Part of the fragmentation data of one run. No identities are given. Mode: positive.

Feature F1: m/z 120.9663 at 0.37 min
120.966  100
94.067  5
79.991  20
61.069  15
61.053  3
61.042  18

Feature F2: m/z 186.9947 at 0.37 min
186.993  26
112.896  73
104.992  100

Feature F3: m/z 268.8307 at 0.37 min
268.830  13
186.995  13
112.896  100
104.993  11

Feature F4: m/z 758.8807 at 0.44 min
758.873  100
660.906  36
660.888  27
660.744  8
578.903  68
578.879  28
578.747  8
578.706  8
562.920  35
562.767  20
496.896  38
480.925  75
480.755  7
464.786  14
414.879  13
398.940  7
398.924  24
332.893  10
316.917  67
300.963  14
300.946  32
292.882  23
234.911  24
218.941  25
210.866  6
184.075  15
176.870  7
136.939  22

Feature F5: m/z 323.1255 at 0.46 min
323.126  100
262.990  7
262.979  15
182.961  8
138.941  11
136.975  4
136.942  11
112.897  16

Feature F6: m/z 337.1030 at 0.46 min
337.106  100
292.902  2
292.882  6
276.885  1
255.077  4
254.969  5
254.861  5
254.844  1
250.864  2
239.069  2
238.913  17
236.933  2
236.915  7
194.906  5
178.873  10
176.876  10
140.937  7
138.937  15
136.976  3
136.940  9
114.887  2
112.896  2
96.927  3
94.929  6

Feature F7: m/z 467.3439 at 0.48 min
467.343  7
450.322  37
450.146  13
432.311  28
414.300  100
406.957  39
394.090  10
393.085  6
369.039  7
363.132  4
339.267  12
338.018  5
324.910  7
321.253  7
303.134  6
302.943  5
286.972  4
213.165  4
160.900  5
136.939  4

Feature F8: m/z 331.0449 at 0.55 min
331.045  100
305.064  4
299.928  6
287.054  52
277.217  4
269.044  27
251.029  7
225.055  32
207.050  11
195.048  11
182.011  3
181.068  8
163.058  3
154.017  11
138.022  9
128.001  2
126.023  5
107.977  5
56.970  5

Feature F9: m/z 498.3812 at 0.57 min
481.348  77
463.343  68
463.314  34
445.340  56
445.317  18
438.199  100
427.336  16
427.314  13
417.333  28
409.307  28
399.317  16
356.976  10
345.242  7
295.239  18
285.227  9
279.234  9
277.222  6
267.221  11
267.190  9
249.184  16
245.194  11
243.208  8
221.153  9
213.178  13
179.141  7
135.115  10
121.101  10
83.072  10

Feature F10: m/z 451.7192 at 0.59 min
434.326  38
434.152  4
416.318  100
341.285  16
323.272  15
191.145  5
161.127  5

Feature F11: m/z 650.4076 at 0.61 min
650.405  70
454.184  14
454.165  39
453.168  21
432.245  8
415.214  43
281.147  7
236.105  6
235.189  12
234.195  6
219.175  100
203.147  7

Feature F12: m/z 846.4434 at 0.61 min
846.439  15
432.237  41
415.211  100
281.139  8
119.086  13

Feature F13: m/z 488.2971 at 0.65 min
488.303  100
119.092  3
119.084  11
74.099  21

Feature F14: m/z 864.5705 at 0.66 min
456.188  9
455.173  9
453.177  25
453.161  35
433.232  8
432.237  60
417.213  11
416.232  8
416.213  20
415.205  100
281.141  13
119.087  15

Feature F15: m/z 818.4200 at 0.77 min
818.420  33
801.394  5
432.236  34
415.212  97
404.222  19
387.194  100
331.131  14
281.139  6
119.087  13

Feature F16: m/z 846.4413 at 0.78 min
846.441  11
432.239  31
415.212  100
281.139  7
119.087  11

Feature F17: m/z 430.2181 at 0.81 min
413.196  100
395.186  15
279.123  90
263.127  44
151.077  7
133.065  100
119.085  5

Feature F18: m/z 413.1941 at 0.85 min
413.194  65
395.193  5
279.123  69
263.129  29
133.066  100
111.046  12

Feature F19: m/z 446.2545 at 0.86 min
446.252  15
429.226  100
415.215  7
295.155  5
295.112  7
149.096  14
135.080  9
133.102  34
119.087  31

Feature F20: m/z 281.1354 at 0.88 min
263.138  9
202.041  7
161.002  4
160.987  6
159.033  7
135.082  32
133.065  100
107.087  14
105.069  12

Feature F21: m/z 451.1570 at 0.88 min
451.157  100
434.186  3
433.148  7
395.107  16
387.196  8
387.182  2
377.102  3
377.083  2
369.192  2
339.048  4
331.127  25
321.035  5
275.077  3
275.063  1
231.079  2
181.030  2
175.016  8
165.029  3
119.085  4

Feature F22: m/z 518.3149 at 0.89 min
518.316  74
501.288  48
501.262  8
500.315  5
415.209  100
297.139  9
295.127  5
281.141  14
184.073  34
147.068  6
135.083  14
119.085  57

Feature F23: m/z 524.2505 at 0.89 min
524.252  8
507.225  5
451.165  100
433.154  10
395.102  19
387.195  10
377.094  8
331.129  15

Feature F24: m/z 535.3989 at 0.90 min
535.398  20
518.390  6
517.392  8
475.150  22
453.167  100
437.188  16
415.275  4
414.949  6

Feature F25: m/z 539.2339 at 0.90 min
539.238  100
537.511  3
497.306  1
479.123  2
393.184  5
282.056  6
124.093  1

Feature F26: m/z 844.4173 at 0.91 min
460.272  7
454.163  11
453.165  6
443.238  5
438.193  4
432.238  23
430.262  5
430.222  21
415.213  100
413.196  71
281.134  9
279.124  19
263.127  5
133.065  5
119.087  12

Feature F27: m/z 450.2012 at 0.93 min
433.180  100
394.093  9
393.079  8
338.016  7
135.080  8
119.086  54

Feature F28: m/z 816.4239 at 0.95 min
816.424  17
474.287  20
457.262  8
439.248  18
432.235  30
415.210  100
402.225  20
385.201  34
281.136  7
263.126  8
261.114  7
251.128  38
133.065  11
119.087  14

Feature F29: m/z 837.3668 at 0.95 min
495.218  20
453.167  100
437.192  7
423.210  5
423.159  61
422.198  4

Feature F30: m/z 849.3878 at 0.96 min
453.168  40
451.145  4
437.196  33
435.157  100
421.207  5

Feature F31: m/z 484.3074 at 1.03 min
484.308  89
467.373  91
467.324  5
449.362  70
431.353  100
421.366  10
413.343  59
403.356  71
397.199  10
389.338  14
385.340  5
291.225  4
279.234  5
277.218  5
263.131  4
261.264  5
163.142  4
149.133  5
88.113  50

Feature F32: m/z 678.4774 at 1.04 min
678.482  100
661.448  24
643.445  7
618.322  3
616.260  3
615.308  3
558.076  3
555.379  2
365.129  2
331.183  3
324.184  2
291.230  2
282.224  2
280.086  2
264.231  4
221.145  1
184.084  2
177.109  3
175.092  1
133.084  7
131.068  2
87.049  3

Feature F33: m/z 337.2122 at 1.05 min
337.212  100
279.088  2
276.955  2
256.955  3
216.952  6
187.110  9
159.116  14
157.104  3
133.065  18
119.084  7
105.069  2
59.062  5

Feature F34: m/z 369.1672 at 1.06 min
352.176  15
352.160  63
327.082  24
296.097  9
295.101  5
278.091  100
277.083  38
260.086  45
260.073  17
234.069  25
232.080  6
231.078  4
219.093  32
204.089  8
194.094  22
194.068  61
193.065  28
183.112  7
173.098  31
173.088  11
145.100  13
133.064  27
133.025  15
128.935  9
59.063  10

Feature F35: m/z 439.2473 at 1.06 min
439.248  57
421.339  9
336.977  10
316.985  7
274.976  5
261.107  21
214.956  15
133.065  22
119.085  100
83.052  6

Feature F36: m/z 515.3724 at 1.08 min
515.369  100
513.706  3
498.262  4
498.105  1
497.287  1
480.374  4
461.381  1
416.215  3
415.212  1
120.090  2
119.087  3
119.030  3
101.113  1
100.114  1
83.086  1
59.063  21

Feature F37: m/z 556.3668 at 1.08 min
539.451  6
539.420  30
538.414  4
521.420  100
520.411  6
503.415  41
502.399  8
497.202  40
496.172  13
485.401  19
467.385  11
443.386  5
407.318  4
371.287  4
371.230  4
365.306  7
347.301  12
345.276  13
343.264  5
317.181  5
161.126  4
119.087  6
104.108  11
100.111  5

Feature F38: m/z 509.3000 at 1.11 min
509.303  100
492.372  60
491.376  7
341.257  12
119.087  4

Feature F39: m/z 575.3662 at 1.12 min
575.372  100
557.378  4
515.306  5
513.114  8
280.162  49
279.159  70
206.090  18
205.086  20
150.027  16
149.023  42

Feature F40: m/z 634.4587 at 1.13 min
634.456  100
617.428  20
599.427  2
581.417  3
575.355  3
575.192  2
555.407  7
531.166  2
511.367  3
467.353  1
435.163  1
379.293  2
356.269  4
356.205  7
339.242  3
339.175  15
339.151  1
335.264  2
291.227  5
283.112  5
221.142  1
189.130  1
177.114  6
133.085  3
89.061  3
85.101  1

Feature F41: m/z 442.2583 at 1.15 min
442.264  67
397.204  100
291.131  6
263.125  84
207.103  6
199.102  5
135.077  15
133.065  8
129.053  10
119.092  12
119.085  19
99.041  7

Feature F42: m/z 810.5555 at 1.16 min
810.557  76
793.529  8
414.229  5
397.200  100
263.128  12

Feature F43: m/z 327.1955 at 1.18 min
327.197  5
253.166  8
253.155  8
251.047  8
233.950  8
215.025  24
207.101  20
175.006  9
168.053  14
159.118  33
153.070  23
152.072  6
152.057  14
119.086  100
103.040  9
98.986  22
91.054  5
77.040  4

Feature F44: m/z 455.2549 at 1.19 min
59.062  100

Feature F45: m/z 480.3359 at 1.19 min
480.331  100
471.820  17
463.342  8
463.188  9
463.161  2
462.293  6
445.339  8
420.186  20
408.753  8
369.163  8
329.241  4
299.059  4
291.237  6
281.052  3
265.165  4
261.219  3
247.201  4
223.171  3
223.094  3
223.064  6
207.031  3
205.119  3
177.112  3
165.093  3
147.082  3
133.088  6
85.100  4
71.085  3

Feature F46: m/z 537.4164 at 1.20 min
537.420  92
520.431  23
520.404  37
520.223  8
519.427  18
519.403  62
504.093  19
502.398  100
501.395  67
484.383  45
477.282  12
477.171  10
465.377  22
455.396  7
450.154  18
407.299  7
403.287  13
392.293  13
391.349  12
389.338  16
340.241  15
280.233  7
277.235  15
229.192  8
224.174  7
187.148  9
173.136  9
119.080  9

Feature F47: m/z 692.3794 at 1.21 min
692.373  6
397.201  100
296.188  5
279.158  92
263.127  20
205.086  24
149.023  27

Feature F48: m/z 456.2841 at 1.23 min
439.342  24
439.304  18
421.319  22
421.250  5
403.326  21
397.204  5
397.194  21
395.356  5
392.359  5
385.304  5
375.315  7
289.212  6
253.213  6
251.204  6
235.206  6
217.201  6
207.171  7
179.149  8
161.129  5
159.121  5
149.028  6
137.097  6
120.093  9
119.087  13
95.082  5
88.112  6
60.066  19
59.063  100

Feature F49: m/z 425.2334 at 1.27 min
425.231  31
291.161  100
233.119  29
145.105  9
141.096  14
133.066  51
86.035  7
85.026  30

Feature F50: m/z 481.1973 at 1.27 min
481.199  100
472.348  5
472.320  38
459.279  7
409.247  5
361.021  6
292.234  3
221.135  2
177.114  3
165.087  4
149.099  3
133.087  7
133.075  3
131.074  2
121.065  7
89.063  4
86.107  2
85.106  5
71.087  3
57.072  2

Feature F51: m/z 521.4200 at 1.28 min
503.332  40
338.278  4
185.077  30
184.074  100
125.000  6
105.111  5
104.108  18

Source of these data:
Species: Homo sapiens
Material: plasma
Time: visit 1
Clinical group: metabolic syndrome
Study: Metabolomics Workbench ST000663 - GNPS - Metabolic Syndrome Plasma Lipidomics
Keywords: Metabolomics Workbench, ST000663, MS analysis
